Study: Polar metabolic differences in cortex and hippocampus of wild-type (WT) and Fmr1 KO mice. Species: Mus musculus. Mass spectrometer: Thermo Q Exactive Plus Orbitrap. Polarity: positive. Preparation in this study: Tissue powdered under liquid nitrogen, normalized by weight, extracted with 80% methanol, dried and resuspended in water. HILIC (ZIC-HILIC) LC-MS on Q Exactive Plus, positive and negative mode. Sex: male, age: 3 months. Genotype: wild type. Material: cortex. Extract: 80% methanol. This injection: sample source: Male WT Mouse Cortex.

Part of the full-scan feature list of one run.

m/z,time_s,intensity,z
217.068,390,3.4e5,-
625.330,390,1.2e5,-
480.256,390,8.5e4,-
808.145,390,8.0e4,-
267.059,392,5.4e5,-
217.155,392,4.7e5,-
246.095,392,4.6e5,-
126.055,392,4.4e5,-
168.066,392,2.6e5,-
96.045,392,1.6e5,-
217.118,392,1.5e5,-
262.069,392,1.0e5,-
212.087,392,9.1e4,-
142.086,392,5.9e4,-
214.091,393,7.0e5,-
786.164,393,3.3e5,1
882.164,393,9.1e4,-
133.061,393,9.1e4,-
120.091,393,8.7e4,-
330.073,393,7.3e4,-
681.903,395,3.4e5,-
118.082,395,1.4e5,-
830.699,395,1.2e5,-
260.053,396,2.7e5,-
902.845,396,2.4e5,-
176.128,396,2.1e5,-
941.281,396,1.3e5,-
652.562,396,1.2e5,-
109.076,396,1.1e5,-
187.079,396,8.2e4,-
155.082,396,8.1e4,-
158.045,398,5.7e5,-
257.074,398,4.8e5,-
171.096,398,3.4e5,-
310.176,398,2.7e5,-
197.053,398,2.6e5,-
273.048,398,2.0e5,-
744.535,398,1.7e5,-
227.114,398,1.5e5,-
457.112,398,1.3e5,-
175.023,398,1.2e5,-
943.655,398,1.2e5,-
188.054,398,1.1e5,-
162.050,399,2.0e5,-
746.300,399,1.8e5,-
88.040,399,1.5e5,-
943.746,399,1.1e5,-
270.145,399,1.1e5,-
625.204,400,2.3e5,-
156.077,400,1.1e5,-
652.386,402,4.5e5,-
127.050,402,2.7e5,-
750.044,402,2.3e5,-
833.325,402,1.2e5,-
153.041,402,1.2e5,-
681.994,403,3.6e5,-
215.139,403,3.2e5,-
750.092,403,2.5e5,-
746.217,403,1.7e5,-
714.137,403,1.6e5,-
855.438,403,1.1e5,-
277.199,403,6.7e4,-
116.066,405,5.0e5,-
652.343,405,4.0e5,-
902.669,405,1.5e5,-
750.243,405,1.1e5,-
245.161,405,9.7e4,-
192.123,405,9.2e4,-
940.782,406,1.5e5,-
902.757,406,1.4e5,-
147.169,406,9.5e4,-
90.092,408,4.6e5,-
625.288,408,3.0e5,-
750.193,408,2.4e5,-
324.052,408,2.1e5,-
135.030,408,2.0e5,-
688.815,408,2.0e5,-
589.172,409,6.9e5,1
681.949,409,3.8e5,-
323.058,409,3.3e5,-
240.109,409,2.3e5,-
749.893,409,2.2e5,-
625.121,411,2.2e5,-
153.054,411,2.0e5,-
625.078,411,1.9e5,-
605.146,411,1.1e5,-
189.123,412,7.2e5,-
118.075,412,6.4e5,-
625.163,412,4.6e5,-
116.083,412,3.5e5,-
116.079,412,2.6e5,-
940.882,412,2.4e5,-
789.466,412,2.2e5,-
855.528,412,1.8e5,-
160.035,412,1.7e5,-
327.158,412,1.3e5,-
211.105,412,1.1e5,-
113.060,412,1.0e5,-
126.092,412,9.6e4,-
116.063,413,3.2e5,-
624.995,413,2.7e5,-
789.676,413,2.0e5,-
139.016,413,1.9e5,-
882.225,413,1.8e5,-
517.168,413,1.7e5,-
116.030,413,1.7e5,-
328.063,413,1.7e5,-
174.039,413,1.6e5,-
242.150,413,1.6e5,-
220.071,413,1.0e5,-
290.159,415,2.0e5,-
789.360,415,2.0e5,-
625.371,415,1.6e5,-
242.125,415,1.5e5,-
652.169,416,3.1e5,-
116.077,416,2.7e5,-
941.081,416,2.1e5,-
814.144,416,1.8e5,-
116.111,416,1.5e5,-
116.080,416,1.5e5,-
219.134,416,1.5e5,-
118.123,416,9.9e4,-
940.982,418,3.6e5,-
158.092,418,1.9e5,-
789.309,418,1.6e5,-
90.055,418,1.5e5,-
374.239,419,3.8e5,-
625.246,419,3.5e5,-
682.132,419,2.8e5,-
746.385,419,2.5e5,-
714.277,419,2.4e5,-
749.990,419,2.2e5,-
273.108,419,1.5e5,-
162.045,419,1.2e5,-
95.050,421,6.7e5,-
247.165,421,4.9e5,-
388.342,421,1.9e5,-
204.063,421,1.5e5,-
239.149,421,1.0e5,-
171.100,421,1.0e5,-
218.114,421,8.9e4,-
118.065,422,4.5e5,-
714.326,422,3.1e5,-
121.065,422,2.7e5,-
457.190,422,1.3e5,-
137.060,422,1.2e5,-
262.128,422,1.2e5,-
191.147,422,1.2e5,-
110.072,422,9.8e4,-
226.045,423,5.4e5,-
652.472,423,3.6e5,-
689.125,423,3.3e5,-
688.970,423,2.5e5,-
279.101,423,1.2e5,-
810.131,423,1.0e5,-
214.099,423,9.5e4,-
137.079,425,7.0e5,-
243.095,425,2.6e5,-
688.893,425,2.3e5,-
115.050,425,2.0e5,-
235.129,425,1.5e5,-
372.083,425,1.2e5,-
175.058,426,6.7e5,-
134.081,426,6.0e5,-
129.139,426,2.7e5,-
103.055,426,1.7e5,-
148.047,426,1.7e5,-
681.858,428,4.6e5,-
369.213,428,2.4e5,-
162.149,428,2.3e5,-
407.110,428,1.9e5,-
162.100,429,6.4e5,-
350.101,429,4.0e5,-
146.125,429,3.7e5,-
714.182,429,3.5e5,-
85.029,429,2.3e5,-
163.123,429,2.3e5,-
115.087,429,1.4e5,-
201.123,429,1.2e5,-
269.211,429,1.2e5,-
652.343,431,4.9e5,-
652.256,431,4.8e5,-
112.112,431,2.4e5,-
217.154,431,1.5e5,-
144.085,431,1.4e5,-
153.041,431,1.2e5,-
146.100,431,1.2e5,-
197.090,432,6.5e5,-
246.145,432,3.5e5,-
126.055,432,1.6e5,-
652.428,434,4.5e5,-
233.063,434,2.7e5,-
625.162,434,2.7e5,-
103.039,435,7.3e5,-
138.055,435,3.6e5,-
596.216,435,2.0e5,-
97.992,435,1.7e5,-
162.126,436,5.5e5,-
162.097,436,4.9e5,-
162.179,436,4.3e5,-
